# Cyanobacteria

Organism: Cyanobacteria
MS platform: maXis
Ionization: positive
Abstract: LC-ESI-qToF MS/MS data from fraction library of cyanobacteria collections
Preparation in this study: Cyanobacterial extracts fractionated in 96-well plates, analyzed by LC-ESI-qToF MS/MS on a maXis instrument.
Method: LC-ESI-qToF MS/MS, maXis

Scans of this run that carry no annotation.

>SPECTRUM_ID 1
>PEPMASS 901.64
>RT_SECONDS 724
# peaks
peak_mz=227.05 | intensity=13
peak_mz=363.09 | intensity=3
peak_mz=431.10 | intensity=7
peak_mz=460.43 | intensity=2
peak_mz=480.77 | intensity=3
peak_mz=499.12 | intensity=2
peak_mz=516.48 | intensity=2
peak_mz=520.48 | intensity=4
peak_mz=521.48 | intensity=2
peak_mz=531.48 | intensity=9
peak_mz=532.48 | intensity=2
peak_mz=541.47 | intensity=2
peak_mz=559.49 | intensity=8
peak_mz=560.49 | intensity=3
peak_mz=563.52 | intensity=18
peak_mz=564.52 | intensity=4
peak_mz=565.54 | intensity=3
peak_mz=567.15 | intensity=3
peak_mz=575.52 | intensity=2
peak_mz=591.53 | intensity=36
peak_mz=592.53 | intensity=10
peak_mz=593.54 | intensity=4
peak_mz=622.56 | intensity=7
peak_mz=623.57 | intensity=18
peak_mz=624.57 | intensity=6
peak_mz=625.55 | intensity=2
peak_mz=625.60 | intensity=3
peak_mz=635.17 | intensity=6
peak_mz=635.57 | intensity=3
peak_mz=703.19 | intensity=3
peak_mz=771.20 | intensity=4
peak_mz=839.21 | intensity=2
peak_mz=839.88 | intensity=2
peak_mz=869.94 | intensity=4
peak_mz=870.96 | intensity=2
peak_mz=902.00 | intensity=100

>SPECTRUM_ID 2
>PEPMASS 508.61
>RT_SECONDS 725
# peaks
peak_mz=75.34 | intensity=6
peak_mz=108.93 | intensity=9
peak_mz=111.17 | intensity=8
peak_mz=132.93 | intensity=7
peak_mz=196.58 | intensity=8
peak_mz=241.39 | intensity=7
peak_mz=242.39 | intensity=7
peak_mz=253.72 | intensity=6
peak_mz=255.40 | intensity=8
peak_mz=256.38 | intensity=6
peak_mz=257.38 | intensity=7
peak_mz=268.41 | intensity=9
peak_mz=270.42 | intensity=7
peak_mz=282.44 | intensity=18
peak_mz=286.44 | intensity=7
peak_mz=324.32 | intensity=8
peak_mz=345.85 | intensity=7
peak_mz=356.51 | intensity=7
peak_mz=439.34 | intensity=6
peak_mz=441.50 | intensity=14
peak_mz=442.50 | intensity=8
peak_mz=449.11 | intensity=10
peak_mz=464.73 | intensity=5
peak_mz=478.55 | intensity=6
peak_mz=490.04 | intensity=9
peak_mz=499.42 | intensity=9
peak_mz=505.76 | intensity=6
peak_mz=506.56 | intensity=5
peak_mz=506.80 | intensity=12
peak_mz=506.83 | intensity=16
peak_mz=508.46 | intensity=7
peak_mz=508.56 | intensity=7
peak_mz=508.62 | intensity=10
peak_mz=508.81 | intensity=100
peak_mz=508.87 | intensity=14

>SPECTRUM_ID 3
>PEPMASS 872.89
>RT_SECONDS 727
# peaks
peak_mz=159.04 | intensity=30
peak_mz=175.03 | intensity=20
peak_mz=199.05 | intensity=28
peak_mz=226.88 | intensity=22
peak_mz=227.05 | intensity=100
peak_mz=263.24 | intensity=18
peak_mz=266.08 | intensity=21
peak_mz=270.08 | intensity=19
peak_mz=333.08 | intensity=20
peak_mz=363.09 | intensity=34
peak_mz=374.91 | intensity=19
peak_mz=431.10 | intensity=38
peak_mz=458.48 | intensity=19
peak_mz=459.48 | intensity=18
peak_mz=494.79 | intensity=18
peak_mz=506.59 | intensity=18
peak_mz=510.80 | intensity=24
peak_mz=523.55 | intensity=18
peak_mz=532.18 | intensity=21
peak_mz=567.15 | intensity=31
peak_mz=568.15 | intensity=19
peak_mz=593.54 | intensity=28
peak_mz=596.36 | intensity=24
peak_mz=596.55 | intensity=28
peak_mz=597.58 | intensity=73
peak_mz=600.75 | intensity=21
peak_mz=635.16 | intensity=39
peak_mz=703.19 | intensity=56
peak_mz=711.02 | intensity=19
peak_mz=805.23 | intensity=19
peak_mz=832.55 | intensity=20
peak_mz=850.59 | intensity=31
peak_mz=851.52 | intensity=20
peak_mz=870.08 | intensity=20
peak_mz=872.97 | intensity=25
peak_mz=873.13 | intensity=24

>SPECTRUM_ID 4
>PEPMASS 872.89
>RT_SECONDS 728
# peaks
peak_mz=87.41 | intensity=15
peak_mz=112.64 | intensity=16
peak_mz=131.70 | intensity=16
peak_mz=227.05 | intensity=100
peak_mz=256.36 | intensity=16
peak_mz=266.09 | intensity=17
peak_mz=329.19 | intensity=15
peak_mz=330.83 | intensity=14
peak_mz=347.36 | intensity=19
peak_mz=363.09 | intensity=66
peak_mz=395.89 | intensity=19
peak_mz=398.62 | intensity=15
peak_mz=413.37 | intensity=17
peak_mz=431.11 | intensity=53
peak_mz=483.13 | intensity=17
peak_mz=499.13 | intensity=38
peak_mz=507.58 | intensity=15
peak_mz=516.12 | intensity=15
peak_mz=567.15 | intensity=35
peak_mz=570.64 | intensity=15
peak_mz=595.52 | intensity=15
peak_mz=596.57 | intensity=64
peak_mz=597.58 | intensity=45
peak_mz=598.57 | intensity=15
peak_mz=606.67 | intensity=15
peak_mz=635.16 | intensity=51
peak_mz=636.15 | intensity=16
peak_mz=703.19 | intensity=22
peak_mz=715.17 | intensity=15
peak_mz=718.12 | intensity=20
peak_mz=746.76 | intensity=17
peak_mz=808.88 | intensity=15
peak_mz=829.96 | intensity=14
peak_mz=839.22 | intensity=27
peak_mz=872.96 | intensity=27
peak_mz=873.08 | intensity=19

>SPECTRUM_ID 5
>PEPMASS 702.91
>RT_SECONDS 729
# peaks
peak_mz=72.62 | intensity=8
peak_mz=77.12 | intensity=9
peak_mz=91.96 | intensity=7
peak_mz=97.41 | intensity=8
peak_mz=104.99 | intensity=9
peak_mz=159.00 | intensity=7
peak_mz=159.04 | intensity=52
peak_mz=159.07 | intensity=8
peak_mz=166.60 | intensity=6
peak_mz=171.40 | intensity=11
peak_mz=217.03 | intensity=9
peak_mz=227.05 | intensity=100
peak_mz=229.06 | intensity=6
peak_mz=263.17 | intensity=9
peak_mz=281.11 | intensity=8
peak_mz=361.32 | intensity=7
peak_mz=363.09 | intensity=34
peak_mz=365.75 | intensity=6
peak_mz=430.25 | intensity=7
peak_mz=431.04 | intensity=8
peak_mz=431.11 | intensity=62
peak_mz=432.11 | intensity=7
peak_mz=433.20 | intensity=6
peak_mz=440.36 | intensity=7
peak_mz=454.97 | intensity=7
peak_mz=499.13 | intensity=17
peak_mz=519.19 | intensity=8
peak_mz=567.15 | intensity=34
peak_mz=568.14 | intensity=6
peak_mz=635.15 | intensity=15
peak_mz=643.80 | intensity=6
peak_mz=699.31 | intensity=11
peak_mz=699.90 | intensity=10
peak_mz=700.31 | intensity=6
peak_mz=702.90 | intensity=6
peak_mz=702.96 | intensity=6

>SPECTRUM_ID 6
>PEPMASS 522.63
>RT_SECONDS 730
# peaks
peak_mz=58.59 | intensity=2
peak_mz=145.06 | intensity=2
peak_mz=156.16 | intensity=2
peak_mz=185.07 | intensity=2
peak_mz=217.02 | intensity=2
peak_mz=227.06 | intensity=3
peak_mz=254.40 | intensity=2
peak_mz=270.43 | intensity=3
peak_mz=273.37 | intensity=2
peak_mz=282.45 | intensity=2
peak_mz=287.46 | intensity=3
peak_mz=295.95 | intensity=2
peak_mz=321.04 | intensity=2
peak_mz=330.48 | intensity=2
peak_mz=331.01 | intensity=3
peak_mz=363.10 | intensity=4
peak_mz=390.03 | intensity=2
peak_mz=419.16 | intensity=2
peak_mz=437.40 | intensity=2
peak_mz=441.97 | intensity=2
peak_mz=445.40 | intensity=2
peak_mz=452.28 | intensity=2
peak_mz=457.04 | intensity=2
peak_mz=462.02 | intensity=2
peak_mz=471.58 | intensity=2
peak_mz=480.72 | intensity=2
peak_mz=480.80 | intensity=2
peak_mz=490.10 | intensity=2
peak_mz=504.21 | intensity=2
peak_mz=505.73 | intensity=2
peak_mz=519.83 | intensity=2
peak_mz=520.57 | intensity=2
peak_mz=520.68 | intensity=2
peak_mz=520.83 | intensity=5
peak_mz=522.83 | intensity=100
peak_mz=522.91 | intensity=2

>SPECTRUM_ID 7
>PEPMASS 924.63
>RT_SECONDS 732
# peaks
peak_mz=227.06 | intensity=3
peak_mz=537.47 | intensity=53
peak_mz=538.48 | intensity=26
peak_mz=539.47 | intensity=4
peak_mz=569.51 | intensity=2
peak_mz=581.48 | intensity=4
peak_mz=613.52 | intensity=29
peak_mz=614.52 | intensity=12
peak_mz=615.53 | intensity=2
peak_mz=645.56 | intensity=44
peak_mz=646.56 | intensity=15
peak_mz=647.57 | intensity=5
peak_mz=921.01 | intensity=4
peak_mz=922.01 | intensity=2
peak_mz=924.99 | intensity=100

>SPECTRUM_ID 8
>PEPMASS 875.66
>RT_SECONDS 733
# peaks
peak_mz=143.29 | intensity=7
peak_mz=159.04 | intensity=17
peak_mz=178.18 | intensity=8
peak_mz=227.05 | intensity=40
peak_mz=277.05 | intensity=7
peak_mz=395.39 | intensity=7
peak_mz=431.10 | intensity=9
peak_mz=501.16 | intensity=7
peak_mz=503.10 | intensity=7
peak_mz=503.35 | intensity=7
peak_mz=503.54 | intensity=7
peak_mz=509.48 | intensity=7
peak_mz=510.50 | intensity=7
peak_mz=514.47 | intensity=7
peak_mz=521.46 | intensity=7
peak_mz=541.13 | intensity=11
peak_mz=551.51 | intensity=10
peak_mz=582.54 | intensity=7
peak_mz=594.55 | intensity=9
peak_mz=596.57 | intensity=38
peak_mz=597.58 | intensity=40
peak_mz=597.65 | intensity=7
peak_mz=598.57 | intensity=27
peak_mz=603.51 | intensity=7
peak_mz=610.19 | intensity=7
peak_mz=618.93 | intensity=9
peak_mz=646.44 | intensity=9
peak_mz=735.86 | intensity=9
peak_mz=745.04 | intensity=7
peak_mz=771.19 | intensity=8
peak_mz=797.16 | intensity=7
peak_mz=829.93 | intensity=8
peak_mz=839.83 | intensity=7
peak_mz=842.46 | intensity=8
peak_mz=873.00 | intensity=8
peak_mz=876.01 | intensity=100

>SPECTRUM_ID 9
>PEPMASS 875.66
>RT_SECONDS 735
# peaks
peak_mz=69.36 | intensity=8
peak_mz=157.05 | intensity=8
peak_mz=159.03 | intensity=9
peak_mz=205.53 | intensity=7
peak_mz=217.02 | intensity=10
peak_mz=227.05 | intensity=33
peak_mz=280.39 | intensity=8
peak_mz=293.05 | intensity=7
peak_mz=295.07 | intensity=13
peak_mz=431.10 | intensity=13
peak_mz=433.10 | intensity=8
peak_mz=502.90 | intensity=12
peak_mz=524.52 | intensity=7
peak_mz=536.49 | intensity=8
peak_mz=537.49 | intensity=7
peak_mz=551.55 | intensity=10
peak_mz=567.52 | intensity=8
peak_mz=568.17 | intensity=8
peak_mz=569.64 | intensity=8
peak_mz=581.53 | intensity=11
peak_mz=585.54 | intensity=8
peak_mz=595.56 | intensity=20
peak_mz=596.58 | intensity=34
peak_mz=597.57 | intensity=53
peak_mz=598.58 | intensity=28
peak_mz=612.93 | intensity=7
peak_mz=633.78 | intensity=7
peak_mz=711.02 | intensity=8
peak_mz=733.16 | intensity=8
peak_mz=809.90 | intensity=8
peak_mz=829.95 | intensity=16
peak_mz=830.97 | intensity=8
peak_mz=872.95 | intensity=10
peak_mz=873.00 | intensity=11
peak_mz=875.85 | intensity=8
peak_mz=876.00 | intensity=100

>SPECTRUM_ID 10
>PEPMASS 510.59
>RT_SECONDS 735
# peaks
peak_mz=185.20 | intensity=7
peak_mz=227.05 | intensity=15
peak_mz=233.21 | intensity=8
peak_mz=254.40 | intensity=8
peak_mz=256.37 | intensity=6
peak_mz=256.50 | intensity=7
peak_mz=258.39 | intensity=7
peak_mz=269.43 | intensity=9
peak_mz=282.44 | intensity=6
peak_mz=283.44 | intensity=6
peak_mz=284.42 | intensity=7
peak_mz=309.37 | intensity=8
peak_mz=355.97 | intensity=6
peak_mz=395.41 | intensity=10
peak_mz=441.50 | intensity=7
peak_mz=442.50 | intensity=6
peak_mz=443.49 | intensity=7
peak_mz=453.80 | intensity=8
peak_mz=454.00 | intensity=6
peak_mz=465.79 | intensity=6
peak_mz=470.99 | intensity=6
peak_mz=480.40 | intensity=9
peak_mz=492.76 | intensity=13
peak_mz=507.79 | intensity=7
peak_mz=507.82 | intensity=8
peak_mz=508.81 | intensity=100
peak_mz=509.04 | intensity=7
peak_mz=510.39 | intensity=7
peak_mz=510.58 | intensity=7
peak_mz=510.79 | intensity=51

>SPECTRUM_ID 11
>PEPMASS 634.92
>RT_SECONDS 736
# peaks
peak_mz=52.22 | intensity=5
peak_mz=89.76 | intensity=5
peak_mz=94.06 | intensity=5
peak_mz=112.17 | intensity=7
peak_mz=148.07 | intensity=6
peak_mz=159.03 | intensity=38
peak_mz=160.04 | intensity=6
peak_mz=166.15 | intensity=6
peak_mz=171.51 | intensity=5
peak_mz=173.90 | intensity=6
peak_mz=182.20 | intensity=5
peak_mz=227.05 | intensity=100
peak_mz=228.06 | intensity=6
peak_mz=262.36 | intensity=6
peak_mz=267.01 | intensity=7
peak_mz=277.05 | intensity=5
peak_mz=283.38 | intensity=6
peak_mz=363.00 | intensity=6
peak_mz=363.09 | intensity=66
peak_mz=364.10 | intensity=5
peak_mz=366.09 | intensity=5
peak_mz=389.04 | intensity=6
peak_mz=431.10 | intensity=50
peak_mz=431.17 | intensity=8
peak_mz=432.12 | intensity=6
peak_mz=434.09 | intensity=6
peak_mz=461.58 | intensity=6
peak_mz=499.13 | intensity=8
peak_mz=510.79 | intensity=5
peak_mz=516.80 | intensity=6
peak_mz=567.15 | intensity=7
peak_mz=569.14 | intensity=5
peak_mz=616.86 | intensity=5
peak_mz=631.71 | intensity=6
peak_mz=632.73 | intensity=5
peak_mz=635.14 | intensity=6

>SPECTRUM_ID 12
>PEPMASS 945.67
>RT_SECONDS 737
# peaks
peak_mz=227.05 | intensity=18
peak_mz=295.08 | intensity=10
peak_mz=363.09 | intensity=20
peak_mz=431.10 | intensity=12
peak_mz=437.39 | intensity=10
peak_mz=531.48 | intensity=16
peak_mz=538.51 | intensity=10
peak_mz=579.53 | intensity=12
peak_mz=591.53 | intensity=22
peak_mz=592.53 | intensity=12
peak_mz=593.54 | intensity=11
peak_mz=594.55 | intensity=13
peak_mz=603.60 | intensity=20
peak_mz=604.61 | intensity=33
peak_mz=604.66 | intensity=10
peak_mz=607.55 | intensity=18
peak_mz=608.57 | intensity=11
peak_mz=611.55 | intensity=10
peak_mz=662.64 | intensity=14
peak_mz=663.65 | intensity=69
peak_mz=664.66 | intensity=51
peak_mz=665.66 | intensity=10
peak_mz=667.61 | intensity=20
peak_mz=668.62 | intensity=12
peak_mz=671.49 | intensity=27
peak_mz=672.49 | intensity=21
peak_mz=827.95 | intensity=12
peak_mz=869.94 | intensity=16
peak_mz=870.96 | intensity=19
peak_mz=871.96 | intensity=13
peak_mz=872.97 | intensity=16
peak_mz=942.01 | intensity=16
peak_mz=942.07 | intensity=100
peak_mz=943.09 | intensity=64
peak_mz=944.09 | intensity=33
peak_mz=946.04 | intensity=47

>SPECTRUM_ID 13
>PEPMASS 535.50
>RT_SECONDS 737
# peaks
peak_mz=159.04 | intensity=9
peak_mz=160.04 | intensity=7
peak_mz=227.06 | intensity=10
peak_mz=254.40 | intensity=9
peak_mz=261.06 | intensity=7
peak_mz=270.44 | intensity=7
peak_mz=282.40 | intensity=6
peak_mz=282.45 | intensity=6
peak_mz=284.42 | intensity=7
peak_mz=301.94 | intensity=8
peak_mz=312.10 | intensity=7
peak_mz=431.11 | intensity=6
peak_mz=441.49 | intensity=6
peak_mz=454.00 | intensity=13
peak_mz=471.59 | intensity=7
peak_mz=472.01 | intensity=6
peak_mz=504.53 | intensity=9
peak_mz=505.11 | intensity=7
peak_mz=518.77 | intensity=7
peak_mz=520.80 | intensity=5
peak_mz=532.60 | intensity=8
peak_mz=532.78 | intensity=7
peak_mz=532.81 | intensity=5
peak_mz=533.53 | intensity=10
peak_mz=533.58 | intensity=7
peak_mz=533.77 | intensity=7
peak_mz=535.71 | intensity=100
peak_mz=535.80 | intensity=7

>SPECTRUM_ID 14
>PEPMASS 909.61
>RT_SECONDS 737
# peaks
peak_mz=123.82 | intensity=12
peak_mz=159.04 | intensity=11
peak_mz=227.05 | intensity=100
peak_mz=228.06 | intensity=10
peak_mz=229.05 | intensity=10
peak_mz=295.08 | intensity=17
peak_mz=355.24 | intensity=9
peak_mz=363.09 | intensity=28
peak_mz=431.11 | intensity=29
peak_mz=441.49 | intensity=9
peak_mz=460.06 | intensity=9
peak_mz=463.45 | intensity=9
peak_mz=495.79 | intensity=10
peak_mz=503.10 | intensity=11
peak_mz=516.63 | intensity=10
peak_mz=537.48 | intensity=10
peak_mz=555.49 | intensity=13
peak_mz=567.14 | intensity=13
peak_mz=567.46 | intensity=10
peak_mz=579.53 | intensity=14
peak_mz=582.48 | intensity=13
peak_mz=583.53 | intensity=14
peak_mz=587.51 | intensity=14
peak_mz=595.55 | intensity=9
peak_mz=631.54 | intensity=17
peak_mz=632.54 | intensity=13
peak_mz=703.18 | intensity=20
peak_mz=771.19 | intensity=14
peak_mz=771.32 | intensity=9
peak_mz=773.21 | intensity=16
peak_mz=840.86 | intensity=9
peak_mz=841.89 | intensity=10
peak_mz=857.94 | intensity=12
peak_mz=905.99 | intensity=11
peak_mz=907.03 | intensity=9
peak_mz=909.96 | intensity=33

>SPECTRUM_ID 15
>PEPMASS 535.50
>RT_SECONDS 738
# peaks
peak_mz=159.03 | intensity=4
peak_mz=227.05 | intensity=11
peak_mz=231.06 | intensity=3
peak_mz=241.38 | intensity=3
peak_mz=274.93 | intensity=2
peak_mz=277.26 | intensity=2
peak_mz=284.43 | intensity=2
peak_mz=284.46 | intensity=3
peak_mz=290.93 | intensity=3
peak_mz=295.08 | intensity=4
peak_mz=295.25 | intensity=3
peak_mz=299.41 | intensity=3
peak_mz=317.58 | intensity=2
peak_mz=363.09 | intensity=3
peak_mz=364.09 | intensity=2
peak_mz=371.90 | intensity=2
peak_mz=424.99 | intensity=2
peak_mz=431.10 | intensity=3
peak_mz=431.18 | intensity=3
peak_mz=441.50 | intensity=4
peak_mz=453.99 | intensity=5
peak_mz=470.02 | intensity=4
peak_mz=472.01 | intensity=3
peak_mz=490.02 | intensity=3
peak_mz=514.11 | intensity=3
peak_mz=523.85 | intensity=3
peak_mz=529.47 | intensity=2
peak_mz=532.58 | intensity=3
peak_mz=532.61 | intensity=4
peak_mz=533.11 | intensity=3
peak_mz=533.57 | intensity=6
peak_mz=533.72 | intensity=6
peak_mz=533.83 | intensity=2
peak_mz=535.25 | intensity=3
peak_mz=535.57 | intensity=3
peak_mz=535.71 | intensity=100

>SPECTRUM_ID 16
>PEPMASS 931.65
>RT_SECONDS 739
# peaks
peak_mz=52.32 | intensity=6
peak_mz=141.85 | intensity=8
peak_mz=207.17 | intensity=7
peak_mz=227.05 | intensity=26
peak_mz=363.09 | intensity=9
peak_mz=431.11 | intensity=11
peak_mz=452.73 | intensity=6
peak_mz=499.12 | intensity=8
peak_mz=503.48 | intensity=7
peak_mz=521.50 | intensity=8
peak_mz=547.47 | intensity=7
peak_mz=565.53 | intensity=37
peak_mz=566.54 | intensity=29
peak_mz=567.16 | intensity=7
peak_mz=567.55 | intensity=11
peak_mz=593.55 | intensity=10
peak_mz=594.56 | intensity=8
peak_mz=606.55 | intensity=7
peak_mz=607.52 | intensity=9
peak_mz=609.55 | intensity=7
peak_mz=653.59 | intensity=22
peak_mz=654.59 | intensity=21
peak_mz=721.80 | intensity=6
peak_mz=729.11 | intensity=10
peak_mz=797.13 | intensity=6
peak_mz=799.91 | intensity=10
peak_mz=844.98 | intensity=12
peak_mz=845.96 | intensity=8
peak_mz=846.97 | intensity=8
peak_mz=865.16 | intensity=7
peak_mz=885.94 | intensity=9
peak_mz=886.95 | intensity=10
peak_mz=928.16 | intensity=7
peak_mz=929.65 | intensity=8
peak_mz=930.01 | intensity=9
peak_mz=932.02 | intensity=100

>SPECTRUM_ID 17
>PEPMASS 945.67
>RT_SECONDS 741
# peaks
peak_mz=159.04 | intensity=11
peak_mz=227.05 | intensity=32
peak_mz=229.05 | intensity=11
peak_mz=363.10 | intensity=21
peak_mz=531.49 | intensity=14
peak_mz=591.53 | intensity=31
peak_mz=592.53 | intensity=28
peak_mz=593.57 | intensity=11
peak_mz=603.60 | intensity=22
peak_mz=604.36 | intensity=10
peak_mz=604.61 | intensity=11
peak_mz=607.57 | intensity=16
peak_mz=611.44 | intensity=14
peak_mz=626.09 | intensity=11
peak_mz=642.31 | intensity=10
peak_mz=644.91 | intensity=10
peak_mz=661.56 | intensity=11
peak_mz=662.59 | intensity=12
peak_mz=662.64 | intensity=31
peak_mz=663.66 | intensity=82
peak_mz=664.66 | intensity=34
peak_mz=665.66 | intensity=12
peak_mz=665.86 | intensity=13
peak_mz=668.64 | intensity=16
peak_mz=671.49 | intensity=35
peak_mz=672.49 | intensity=21
peak_mz=673.50 | intensity=23
peak_mz=839.22 | intensity=10
peak_mz=869.94 | intensity=25
peak_mz=870.96 | intensity=16
peak_mz=871.97 | intensity=16
peak_mz=914.00 | intensity=14
peak_mz=942.08 | intensity=100
peak_mz=943.08 | intensity=100
peak_mz=944.10 | intensity=47
peak_mz=946.03 | intensity=54

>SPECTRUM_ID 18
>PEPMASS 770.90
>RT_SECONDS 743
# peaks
peak_mz=56.67 | intensity=5
peak_mz=74.62 | intensity=5
peak_mz=80.40 | intensity=6
peak_mz=90.47 | intensity=5
peak_mz=123.88 | intensity=7
peak_mz=159.04 | intensity=21
peak_mz=227.05 | intensity=100
peak_mz=228.06 | intensity=5
peak_mz=293.10 | intensity=6
peak_mz=295.07 | intensity=6
peak_mz=345.27 | intensity=6
peak_mz=347.16 | intensity=5
peak_mz=363.09 | intensity=19
peak_mz=365.32 | intensity=6
peak_mz=367.07 | intensity=5
peak_mz=421.07 | intensity=6
peak_mz=431.11 | intensity=17
peak_mz=432.12 | intensity=9
peak_mz=435.08 | intensity=5
peak_mz=441.51 | intensity=5
peak_mz=456.94 | intensity=5
peak_mz=497.17 | intensity=6
peak_mz=498.65 | intensity=5
peak_mz=499.13 | intensity=20
peak_mz=499.18 | intensity=7
peak_mz=539.55 | intensity=5
peak_mz=567.15 | intensity=23
peak_mz=567.22 | intensity=6
peak_mz=568.16 | intensity=6
peak_mz=568.24 | intensity=5
peak_mz=635.17 | intensity=20
peak_mz=703.20 | intensity=19
peak_mz=704.18 | intensity=5
peak_mz=705.23 | intensity=6
peak_mz=742.29 | intensity=6
peak_mz=768.83 | intensity=5

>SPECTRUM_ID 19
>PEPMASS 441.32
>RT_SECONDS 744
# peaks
peak_mz=173.03 | intensity=3
peak_mz=175.37 | intensity=2
peak_mz=188.54 | intensity=3
peak_mz=222.04 | intensity=2
peak_mz=241.08 | intensity=2
peak_mz=271.79 | intensity=2
peak_mz=273.27 | intensity=2
peak_mz=286.44 | intensity=2
peak_mz=287.97 | intensity=2
peak_mz=302.60 | intensity=2
peak_mz=305.31 | intensity=2
peak_mz=315.30 | intensity=2
peak_mz=317.30 | intensity=2
peak_mz=320.50 | intensity=2
peak_mz=323.96 | intensity=2
peak_mz=325.00 | intensity=2
peak_mz=337.79 | intensity=2
peak_mz=351.89 | intensity=2
peak_mz=371.34 | intensity=3
peak_mz=372.21 | intensity=2
peak_mz=372.35 | intensity=4
peak_mz=395.42 | intensity=2
peak_mz=406.40 | intensity=6
peak_mz=412.60 | intensity=3
peak_mz=421.73 | intensity=2
peak_mz=422.17 | intensity=2
peak_mz=434.78 | intensity=2
peak_mz=435.97 | intensity=2
peak_mz=438.49 | intensity=2
peak_mz=438.70 | intensity=22
peak_mz=439.01 | intensity=3
peak_mz=439.71 | intensity=19
peak_mz=440.94 | intensity=2
peak_mz=441.30 | intensity=3
peak_mz=441.50 | intensity=100
peak_mz=441.72 | intensity=2

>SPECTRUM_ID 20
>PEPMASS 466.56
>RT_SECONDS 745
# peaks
peak_mz=97.74 | intensity=3
peak_mz=106.00 | intensity=3
peak_mz=129.01 | intensity=3
peak_mz=135.06 | intensity=4
peak_mz=135.11 | intensity=3
peak_mz=159.04 | intensity=3
peak_mz=160.16 | intensity=4
peak_mz=175.49 | intensity=3
peak_mz=180.50 | intensity=3
peak_mz=227.05 | intensity=13
peak_mz=228.06 | intensity=6
peak_mz=263.32 | intensity=3
peak_mz=270.40 | intensity=3
peak_mz=286.43 | intensity=3
peak_mz=293.31 | intensity=3
peak_mz=360.12 | intensity=3
peak_mz=363.10 | intensity=3
peak_mz=373.19 | intensity=4
peak_mz=375.96 | intensity=4
peak_mz=399.18 | intensity=4
peak_mz=399.30 | intensity=3
peak_mz=431.11 | intensity=7
peak_mz=451.60 | intensity=3
peak_mz=457.03 | intensity=3
peak_mz=463.50 | intensity=3
peak_mz=464.43 | intensity=3
peak_mz=464.73 | intensity=6
peak_mz=466.53 | intensity=7
peak_mz=466.65 | intensity=4
peak_mz=466.74 | intensity=100

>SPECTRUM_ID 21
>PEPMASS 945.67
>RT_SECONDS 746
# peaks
peak_mz=159.03 | intensity=14
peak_mz=227.05 | intensity=16
peak_mz=363.09 | intensity=11
peak_mz=431.10 | intensity=12
peak_mz=532.47 | intensity=11
peak_mz=533.49 | intensity=10
peak_mz=591.52 | intensity=27
peak_mz=592.53 | intensity=16
peak_mz=593.55 | intensity=14
peak_mz=603.61 | intensity=16
peak_mz=604.60 | intensity=19
peak_mz=608.58 | intensity=9
peak_mz=611.44 | intensity=12
peak_mz=625.59 | intensity=10
peak_mz=629.53 | intensity=10
peak_mz=631.52 | intensity=9
peak_mz=635.57 | intensity=10
peak_mz=662.64 | intensity=16
peak_mz=663.65 | intensity=43
peak_mz=664.65 | intensity=34
peak_mz=665.68 | intensity=22
peak_mz=667.53 | intensity=9
peak_mz=667.61 | intensity=9
peak_mz=671.47 | intensity=21
peak_mz=672.48 | intensity=14
peak_mz=820.24 | intensity=9
peak_mz=869.95 | intensity=16
peak_mz=870.98 | intensity=15
peak_mz=871.97 | intensity=10
peak_mz=941.99 | intensity=12
peak_mz=942.08 | intensity=57
peak_mz=943.01 | intensity=20
peak_mz=943.08 | intensity=100
peak_mz=943.26 | intensity=11
peak_mz=944.08 | intensity=32
peak_mz=946.04 | intensity=32

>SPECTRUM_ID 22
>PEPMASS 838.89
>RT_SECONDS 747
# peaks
peak_mz=62.90 | intensity=4
peak_mz=91.02 | intensity=4
peak_mz=98.70 | intensity=5
peak_mz=118.50 | intensity=4
peak_mz=159.04 | intensity=16
peak_mz=165.09 | intensity=4
peak_mz=226.84 | intensity=4
peak_mz=227.05 | intensity=100
peak_mz=228.05 | intensity=9
peak_mz=295.07 | intensity=7
peak_mz=322.86 | intensity=4
peak_mz=356.61 | intensity=4
peak_mz=360.86 | intensity=4
peak_mz=363.09 | intensity=21
peak_mz=431.11 | intensity=28
peak_mz=499.12 | intensity=13
peak_mz=501.13 | intensity=5
peak_mz=559.23 | intensity=4
peak_mz=559.48 | intensity=6
peak_mz=567.15 | intensity=50
peak_mz=568.17 | intensity=6
peak_mz=569.16 | intensity=8
peak_mz=569.65 | intensity=5
peak_mz=583.52 | intensity=6
peak_mz=584.51 | intensity=4
peak_mz=635.17 | intensity=36
peak_mz=636.17 | intensity=4
peak_mz=657.74 | intensity=4
peak_mz=697.20 | intensity=4
peak_mz=703.19 | intensity=49
peak_mz=704.18 | intensity=7
peak_mz=771.19 | intensity=22
peak_mz=828.48 | intensity=4
peak_mz=838.91 | intensity=12
peak_mz=838.98 | intensity=4
peak_mz=839.23 | intensity=6

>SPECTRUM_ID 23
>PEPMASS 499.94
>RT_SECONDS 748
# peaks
peak_mz=48.27 | intensity=5
peak_mz=53.42 | intensity=5
peak_mz=78.01 | intensity=7
peak_mz=81.10 | intensity=5
peak_mz=99.34 | intensity=5
peak_mz=153.03 | intensity=5
peak_mz=159.03 | intensity=31
peak_mz=160.04 | intensity=7
peak_mz=163.07 | intensity=5
peak_mz=184.97 | intensity=5
peak_mz=227.05 | intensity=100
peak_mz=228.06 | intensity=5
peak_mz=229.06 | intensity=4
peak_mz=243.04 | intensity=4
peak_mz=259.15 | intensity=5
peak_mz=295.07 | intensity=9
peak_mz=299.10 | intensity=5
peak_mz=321.03 | intensity=5
peak_mz=363.09 | intensity=29
peak_mz=431.11 | intensity=18
peak_mz=441.50 | intensity=5
peak_mz=455.52 | intensity=4
peak_mz=484.60 | intensity=5
peak_mz=496.79 | intensity=7
peak_mz=497.54 | intensity=6
peak_mz=497.81 | intensity=4

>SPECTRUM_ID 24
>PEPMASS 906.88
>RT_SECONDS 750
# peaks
peak_mz=150.41 | intensity=9
peak_mz=159.00 | intensity=14
peak_mz=227.00 | intensity=100
peak_mz=240.06 | intensity=8
peak_mz=243.14 | intensity=9
peak_mz=262.17 | intensity=8
peak_mz=270.21 | intensity=8
peak_mz=293.04 | intensity=9
peak_mz=295.00 | intensity=14
peak_mz=363.01 | intensity=63
peak_mz=383.37 | intensity=8
peak_mz=431.01 | intensity=29
peak_mz=437.12 | intensity=8
peak_mz=489.02 | intensity=10
peak_mz=499.02 | intensity=30
peak_mz=533.33 | intensity=8
peak_mz=567.03 | intensity=29
peak_mz=583.38 | intensity=12
peak_mz=587.39 | intensity=12
peak_mz=613.39 | intensity=11
peak_mz=631.25 | intensity=9
peak_mz=632.41 | intensity=9
peak_mz=635.02 | intensity=41
peak_mz=636.04 | intensity=15
peak_mz=661.47 | intensity=20
peak_mz=703.03 | intensity=29
peak_mz=771.04 | intensity=31
peak_mz=771.15 | intensity=9
peak_mz=772.04 | intensity=8
peak_mz=773.05 | intensity=8
peak_mz=776.77 | intensity=8
peak_mz=839.69 | intensity=15
peak_mz=840.69 | intensity=13
peak_mz=904.78 | intensity=19
peak_mz=906.79 | intensity=8
peak_mz=907.03 | intensity=8
